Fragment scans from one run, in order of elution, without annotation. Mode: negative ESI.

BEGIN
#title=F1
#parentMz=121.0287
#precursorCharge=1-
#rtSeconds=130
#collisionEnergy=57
peak_mz: 58.4052; height: 15 / peak_mz: 60.1047; height: 14 / peak_mz: 75.8155; height: 15 / peak_mz: 121.0290; height: 100
END

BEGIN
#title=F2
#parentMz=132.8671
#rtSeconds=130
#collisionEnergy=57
peak_mz: 55.4820; height: 7 / peak_mz: 61.3634; height: 6 / peak_mz: 71.8284; height: 7 / peak_mz: 75.5048; height: 7 / peak_mz: 132.8671; height: 100
END

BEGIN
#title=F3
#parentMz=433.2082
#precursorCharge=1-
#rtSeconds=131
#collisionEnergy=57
peak_mz: 57.6191; height: 26 / peak_mz: 60.3133; height: 25 / peak_mz: 97.4930; height: 26 / peak_mz: 103.4896; height: 30 / peak_mz: 110.9430; height: 25 / peak_mz: 114.3788; height: 26 / peak_mz: 126.4264; height: 28 / peak_mz: 179.5167; height: 28 / peak_mz: 251.5755; height: 29 / peak_mz: 433.2089; height: 100
END

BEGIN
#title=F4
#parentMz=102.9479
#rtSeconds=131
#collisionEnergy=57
peak_mz: 50.3284; height: 88 / peak_mz: 57.1883; height: 100
END

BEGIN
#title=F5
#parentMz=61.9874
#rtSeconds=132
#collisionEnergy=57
peak_mz: 57.3266; height: 1 / peak_mz: 61.9874; height: 100
END

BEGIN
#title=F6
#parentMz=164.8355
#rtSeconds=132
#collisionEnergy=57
peak_mz: 122.8933; height: 2 / peak_mz: 164.8356; height: 100
END

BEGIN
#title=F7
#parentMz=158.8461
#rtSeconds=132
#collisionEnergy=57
peak_mz: 52.6744; height: 1 / peak_mz: 54.8764; height: 1 / peak_mz: 81.3578; height: 1 / peak_mz: 83.9041; height: 1 / peak_mz: 85.3551; height: 1 / peak_mz: 88.2598; height: 1 / peak_mz: 93.5989; height: 1 / peak_mz: 100.5940; height: 1 / peak_mz: 113.5649; height: 1 / peak_mz: 158.8461; height: 100
END

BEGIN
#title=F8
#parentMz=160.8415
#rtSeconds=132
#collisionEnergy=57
peak_mz: 160.8073; height: 2 / peak_mz: 160.8415; height: 100 / peak_mz: 160.8848; height: 1
END

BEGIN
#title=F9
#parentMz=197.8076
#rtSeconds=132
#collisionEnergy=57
peak_mz: 160.8416; height: 36 / peak_mz: 162.7967; height: 2 / peak_mz: 162.8386; height: 100 / peak_mz: 162.8711; height: 2 / peak_mz: 197.8077; height: 81
END

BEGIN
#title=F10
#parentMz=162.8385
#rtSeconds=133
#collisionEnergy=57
peak_mz: 162.7998; height: 2 / peak_mz: 162.8385; height: 100 / peak_mz: 162.8629; height: 1 / peak_mz: 162.8709; height: 2 / peak_mz: 162.8872; height: 1
END

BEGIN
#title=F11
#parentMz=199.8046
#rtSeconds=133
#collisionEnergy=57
peak_mz: 111.0994; height: 1 / peak_mz: 125.8725; height: 1 / peak_mz: 145.8345; height: 1 / peak_mz: 162.8039; height: 2 / peak_mz: 162.8385; height: 96 / peak_mz: 164.8003; height: 1 / peak_mz: 164.8355; height: 84 / peak_mz: 164.8782; height: 1 / peak_mz: 191.7962; height: 1 / peak_mz: 199.8046; height: 100
END

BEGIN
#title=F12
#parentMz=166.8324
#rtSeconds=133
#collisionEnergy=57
peak_mz: 72.9561; height: 1 / peak_mz: 79.9565; height: 3 / peak_mz: 116.1068; height: 1 / peak_mz: 117.0897; height: 1 / peak_mz: 166.8329; height: 100
END

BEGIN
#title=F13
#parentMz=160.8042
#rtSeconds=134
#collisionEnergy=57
peak_mz: 69.9302; height: 77 / peak_mz: 130.0835; height: 77 / peak_mz: 135.9040; height: 82 / peak_mz: 138.8440; height: 100
END

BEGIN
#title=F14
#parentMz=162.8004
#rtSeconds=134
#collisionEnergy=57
peak_mz: 81.0401; height: 81 / peak_mz: 104.9363; height: 100
END

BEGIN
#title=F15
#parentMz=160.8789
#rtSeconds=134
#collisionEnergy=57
peak_mz: 50.0187; height: 38 / peak_mz: 52.0223; height: 30 / peak_mz: 104.9371; height: 33 / peak_mz: 160.8819; height: 100
END

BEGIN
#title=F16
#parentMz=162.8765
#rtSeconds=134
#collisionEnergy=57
peak_mz: 162.8030; height: 2 / peak_mz: 162.8385; height: 100 / peak_mz: 162.8640; height: 1 / peak_mz: 162.8702; height: 1 / peak_mz: 162.8836; height: 1
END

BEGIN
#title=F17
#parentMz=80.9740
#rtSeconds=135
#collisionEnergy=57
peak_mz: 55.9006; height: 74 / peak_mz: 60.8869; height: 100 / peak_mz: 61.0872; height: 81 / peak_mz: 66.9653; height: 76 / peak_mz: 71.0421; height: 74 / peak_mz: 75.0633; height: 91
END

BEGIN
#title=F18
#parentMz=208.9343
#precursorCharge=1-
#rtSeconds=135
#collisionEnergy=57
peak_mz: 56.0614; height: 48 / peak_mz: 88.4454; height: 52 / peak_mz: 136.8624; height: 48 / peak_mz: 144.4468; height: 60 / peak_mz: 174.2874; height: 60 / peak_mz: 206.7516; height: 100
END

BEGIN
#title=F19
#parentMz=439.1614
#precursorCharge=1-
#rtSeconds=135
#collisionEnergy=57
peak_mz: 113.0230; height: 32 / peak_mz: 246.7620; height: 30 / peak_mz: 308.7994; height: 35 / peak_mz: 439.1609; height: 100
END

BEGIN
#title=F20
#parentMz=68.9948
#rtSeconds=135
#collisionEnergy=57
peak_mz: 62.8925; height: 4 / peak_mz: 68.9949; height: 100
END

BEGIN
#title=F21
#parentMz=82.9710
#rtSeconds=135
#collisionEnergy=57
peak_mz: 50.7793; height: 79 / peak_mz: 62.4397; height: 99 / peak_mz: 65.9821; height: 85 / peak_mz: 81.2466; height: 100
END

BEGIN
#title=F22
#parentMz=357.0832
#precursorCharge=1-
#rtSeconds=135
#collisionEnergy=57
peak_mz: 54.1080; height: 37 / peak_mz: 58.6676; height: 44 / peak_mz: 63.1453; height: 33 / peak_mz: 71.6683; height: 40 / peak_mz: 91.4763; height: 33 / peak_mz: 113.0236; height: 53 / peak_mz: 118.2840; height: 43 / peak_mz: 181.0505; height: 100
END

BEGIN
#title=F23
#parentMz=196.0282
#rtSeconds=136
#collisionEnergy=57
peak_mz: 79.9565; height: 3 / peak_mz: 124.0066; height: 2 / peak_mz: 158.8456; height: 2 / peak_mz: 160.8053; height: 2 / peak_mz: 160.8415; height: 100 / peak_mz: 160.8661; height: 1 / peak_mz: 196.0283; height: 5
END

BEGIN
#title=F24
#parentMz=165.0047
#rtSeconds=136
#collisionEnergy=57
peak_mz: 121.9987; height: 100 / peak_mz: 165.0055; height: 47
END

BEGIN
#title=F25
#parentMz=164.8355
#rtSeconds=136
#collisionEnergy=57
peak_mz: 164.8028; height: 2 / peak_mz: 164.8096; height: 1 / peak_mz: 164.8356; height: 100 / peak_mz: 164.8751; height: 2
END

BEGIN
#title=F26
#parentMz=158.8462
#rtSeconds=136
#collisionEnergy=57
peak_mz: 74.9560; height: 1 / peak_mz: 104.9421; height: 1 / peak_mz: 158.8461; height: 100
END

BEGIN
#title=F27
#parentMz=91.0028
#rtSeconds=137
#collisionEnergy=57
peak_mz: 51.4626; height: 100 / peak_mz: 62.1737; height: 97 / peak_mz: 73.9879; height: 86 / peak_mz: 78.8278; height: 91
END

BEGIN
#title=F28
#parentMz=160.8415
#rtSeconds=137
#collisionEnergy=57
peak_mz: 160.7989; height: 1 / peak_mz: 160.8415; height: 100 / peak_mz: 160.8749; height: 2
END

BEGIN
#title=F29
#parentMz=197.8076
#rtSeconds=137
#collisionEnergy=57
peak_mz: 160.8415; height: 36 / peak_mz: 162.8026; height: 1 / peak_mz: 162.8386; height: 100 / peak_mz: 197.8077; height: 73
END

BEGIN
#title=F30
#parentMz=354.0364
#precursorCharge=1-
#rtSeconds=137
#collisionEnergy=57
peak_mz: 79.9562; height: 34 / peak_mz: 94.9799; height: 18 / peak_mz: 120.1582; height: 7 / peak_mz: 124.9904; height: 100 / peak_mz: 303.3556; height: 8 / peak_mz: 319.9255; height: 8
END

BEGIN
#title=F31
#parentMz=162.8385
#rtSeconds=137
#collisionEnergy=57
peak_mz: 50.7741; height: 1 / peak_mz: 162.8386; height: 100
END

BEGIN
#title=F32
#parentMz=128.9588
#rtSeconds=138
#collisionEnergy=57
peak_mz: 54.7984; height: 88 / peak_mz: 57.6739; height: 99 / peak_mz: 71.7939; height: 100 / peak_mz: 73.8097; height: 84 / peak_mz: 120.5367; height: 87
END

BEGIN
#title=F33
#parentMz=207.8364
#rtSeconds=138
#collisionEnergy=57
peak_mz: 59.5200; height: 100 / peak_mz: 60.8346; height: 75 / peak_mz: 65.2709; height: 85 / peak_mz: 69.7594; height: 81 / peak_mz: 84.0627; height: 79 / peak_mz: 118.4744; height: 95 / peak_mz: 137.5965; height: 83
END

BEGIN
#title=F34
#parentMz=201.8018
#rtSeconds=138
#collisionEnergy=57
peak_mz: 51.4514; height: 92 / peak_mz: 57.5938; height: 85 / peak_mz: 101.9585; height: 89 / peak_mz: 132.2425; height: 100 / peak_mz: 156.5723; height: 97
END

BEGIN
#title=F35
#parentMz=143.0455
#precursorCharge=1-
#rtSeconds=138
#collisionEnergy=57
peak_mz: 52.7203; height: 92 / peak_mz: 56.1882; height: 86 / peak_mz: 57.2991; height: 95 / peak_mz: 61.1912; height: 92 / peak_mz: 66.7453; height: 89 / peak_mz: 77.3664; height: 100
END

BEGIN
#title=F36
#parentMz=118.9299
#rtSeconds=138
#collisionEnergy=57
peak_mz: 52.6495; height: 83 / peak_mz: 71.9647; height: 90 / peak_mz: 73.9258; height: 100 / peak_mz: 97.0575; height: 97
END

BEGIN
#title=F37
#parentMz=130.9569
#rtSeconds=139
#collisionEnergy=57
peak_mz: 65.9897; height: 89 / peak_mz: 68.9969; height: 84 / peak_mz: 75.0842; height: 100 / peak_mz: 78.8693; height: 87 / peak_mz: 79.9245; height: 92 / peak_mz: 92.0996; height: 83 / peak_mz: 104.9322; height: 89 / peak_mz: 120.9110; height: 85 / peak_mz: 127.8875; height: 92 / peak_mz: 129.0504; height: 90
END

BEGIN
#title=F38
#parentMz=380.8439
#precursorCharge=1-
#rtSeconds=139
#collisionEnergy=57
peak_mz: 51.5997; height: 9 / peak_mz: 72.6360; height: 12 / peak_mz: 81.4332; height: 8 / peak_mz: 100.6685; height: 8 / peak_mz: 118.4721; height: 8 / peak_mz: 128.9587; height: 100 / peak_mz: 138.4806; height: 8 / peak_mz: 184.1665; height: 8 / peak_mz: 192.0964; height: 9
END

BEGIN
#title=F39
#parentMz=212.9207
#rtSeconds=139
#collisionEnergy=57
peak_mz: 69.5556; height: 13 / peak_mz: 91.2028; height: 13 / peak_mz: 109.5618; height: 13 / peak_mz: 118.4660; height: 12 / peak_mz: 120.9952; height: 13 / peak_mz: 128.9588; height: 100 / peak_mz: 180.5184; height: 11 / peak_mz: 187.8428; height: 15
END

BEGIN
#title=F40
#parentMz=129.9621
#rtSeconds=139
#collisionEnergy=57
peak_mz: 56.8547; height: 78 / peak_mz: 93.9972; height: 88 / peak_mz: 104.9246; height: 100
END

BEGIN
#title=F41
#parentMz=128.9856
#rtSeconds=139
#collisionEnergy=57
peak_mz: 50.0376; height: 85 / peak_mz: 82.1131; height: 95 / peak_mz: 84.0082; height: 100 / peak_mz: 92.6230; height: 96
END

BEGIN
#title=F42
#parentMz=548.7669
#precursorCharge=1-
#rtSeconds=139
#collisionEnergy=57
peak_mz: 54.9138; height: 52 / peak_mz: 77.0207; height: 39 / peak_mz: 83.9835; height: 43 / peak_mz: 128.9591; height: 100 / peak_mz: 219.1666; height: 46 / peak_mz: 248.2539; height: 46 / peak_mz: 309.0379; height: 45 / peak_mz: 488.7854; height: 50
END

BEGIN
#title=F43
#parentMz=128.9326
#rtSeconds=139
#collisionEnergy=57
peak_mz: 61.8338; height: 93 / peak_mz: 80.2013; height: 100
END

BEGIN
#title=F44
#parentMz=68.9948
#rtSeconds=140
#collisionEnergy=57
peak_mz: 60.5242; height: 7 / peak_mz: 68.9948; height: 100
END

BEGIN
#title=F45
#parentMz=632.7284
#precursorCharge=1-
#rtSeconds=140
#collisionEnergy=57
peak_mz: 50.9452; height: 71 / peak_mz: 63.3132; height: 76 / peak_mz: 67.4756; height: 74 / peak_mz: 68.6103; height: 76 / peak_mz: 86.0452; height: 68 / peak_mz: 134.1026; height: 85 / peak_mz: 222.3936; height: 80 / peak_mz: 266.5707; height: 83 / peak_mz: 302.5534; height: 100
END

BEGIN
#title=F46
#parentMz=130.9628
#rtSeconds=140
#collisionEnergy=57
peak_mz: 81.2255; height: 100 / peak_mz: 93.6232; height: 100
END

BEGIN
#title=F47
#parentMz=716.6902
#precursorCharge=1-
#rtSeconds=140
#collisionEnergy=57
peak_mz: 52.9210; height: 90 / peak_mz: 53.9464; height: 100 / peak_mz: 146.1819; height: 93 / peak_mz: 264.9812; height: 96
END

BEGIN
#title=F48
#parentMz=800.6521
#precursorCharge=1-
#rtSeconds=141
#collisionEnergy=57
peak_mz: 84.8654; height: 87 / peak_mz: 104.9416; height: 78 / peak_mz: 227.9635; height: 77 / peak_mz: 427.9478; height: 83 / peak_mz: 435.8456; height: 100
END

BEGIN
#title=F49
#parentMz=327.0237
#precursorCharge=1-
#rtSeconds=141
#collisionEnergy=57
peak_mz: 80.1047; height: 37 / peak_mz: 128.8336; height: 40 / peak_mz: 153.0295; height: 100 / peak_mz: 243.0616; height: 92
END

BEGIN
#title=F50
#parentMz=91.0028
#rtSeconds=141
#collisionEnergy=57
peak_mz: 58.5530; height: 87 / peak_mz: 61.9748; height: 94 / peak_mz: 63.2001; height: 90 / peak_mz: 63.4430; height: 100
END

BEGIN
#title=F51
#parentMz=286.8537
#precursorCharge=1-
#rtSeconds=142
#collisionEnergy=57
peak_mz: 97.0101; height: 63 / peak_mz: 114.0482; height: 56 / peak_mz: 118.9300; height: 100 / peak_mz: 150.9409; height: 63
END

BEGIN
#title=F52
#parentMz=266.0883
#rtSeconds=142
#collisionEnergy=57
peak_mz: 59.0918; height: 74 / peak_mz: 74.1827; height: 100 / peak_mz: 104.5733; height: 84 / peak_mz: 114.0663; height: 81 / peak_mz: 144.7429; height: 96 / peak_mz: 229.1763; height: 86
END

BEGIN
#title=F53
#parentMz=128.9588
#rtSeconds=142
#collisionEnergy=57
peak_mz: 66.5473; height: 90 / peak_mz: 66.7938; height: 100 / peak_mz: 82.0780; height: 100 / peak_mz: 83.3340; height: 96 / peak_mz: 84.0059; height: 97 / peak_mz: 103.9743; height: 98
END

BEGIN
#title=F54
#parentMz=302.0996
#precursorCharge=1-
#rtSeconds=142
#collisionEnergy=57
peak_mz: 94.0185; height: 17 / peak_mz: 109.8618; height: 17 / peak_mz: 124.0513; height: 100 / peak_mz: 162.0502; height: 21 / peak_mz: 241.0166; height: 21
END

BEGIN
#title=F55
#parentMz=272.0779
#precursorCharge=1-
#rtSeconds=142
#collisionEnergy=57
peak_mz: 80.8889; height: 36 / peak_mz: 94.0291; height: 100 / peak_mz: 102.2552; height: 34 / peak_mz: 102.7497; height: 38 / peak_mz: 119.8604; height: 40 / peak_mz: 143.4622; height: 40
END

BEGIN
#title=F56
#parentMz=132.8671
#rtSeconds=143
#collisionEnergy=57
peak_mz: 50.1276; height: 4 / peak_mz: 57.4471; height: 5 / peak_mz: 116.8059; height: 4 / peak_mz: 120.3375; height: 5 / peak_mz: 132.8671; height: 100
END

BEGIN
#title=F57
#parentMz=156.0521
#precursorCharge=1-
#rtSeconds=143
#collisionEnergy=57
peak_mz: 66.8885; height: 7 / peak_mz: 69.0083; height: 23 / peak_mz: 96.0194; height: 100 / peak_mz: 151.1492; height: 7
END

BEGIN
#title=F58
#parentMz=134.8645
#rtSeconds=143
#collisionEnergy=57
peak_mz: 104.9322; height: 4 / peak_mz: 124.5007; height: 3 / peak_mz: 134.8647; height: 100
END

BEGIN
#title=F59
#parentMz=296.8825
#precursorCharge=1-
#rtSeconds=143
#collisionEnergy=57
peak_mz: 56.9926; height: 16 / peak_mz: 59.2623; height: 18 / peak_mz: 70.3668; height: 20 / peak_mz: 78.2994; height: 19 / peak_mz: 89.5485; height: 23 / peak_mz: 111.5391; height: 19 / peak_mz: 128.9593; height: 100 / peak_mz: 133.1338; height: 17
END

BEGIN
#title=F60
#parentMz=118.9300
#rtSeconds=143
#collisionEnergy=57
peak_mz: 59.0129; height: 100 / peak_mz: 70.1729; height: 77 / peak_mz: 75.0076; height: 82 / peak_mz: 78.3589; height: 72 / peak_mz: 96.4279; height: 70
END

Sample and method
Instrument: Thermo Q Exactive HF hybrid Orbitrap
Study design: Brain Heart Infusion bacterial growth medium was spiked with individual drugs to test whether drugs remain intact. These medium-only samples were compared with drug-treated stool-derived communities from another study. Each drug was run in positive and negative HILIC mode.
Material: bacterial growth medium
Run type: medium control
Medium: Brain Heart Infusion
Sample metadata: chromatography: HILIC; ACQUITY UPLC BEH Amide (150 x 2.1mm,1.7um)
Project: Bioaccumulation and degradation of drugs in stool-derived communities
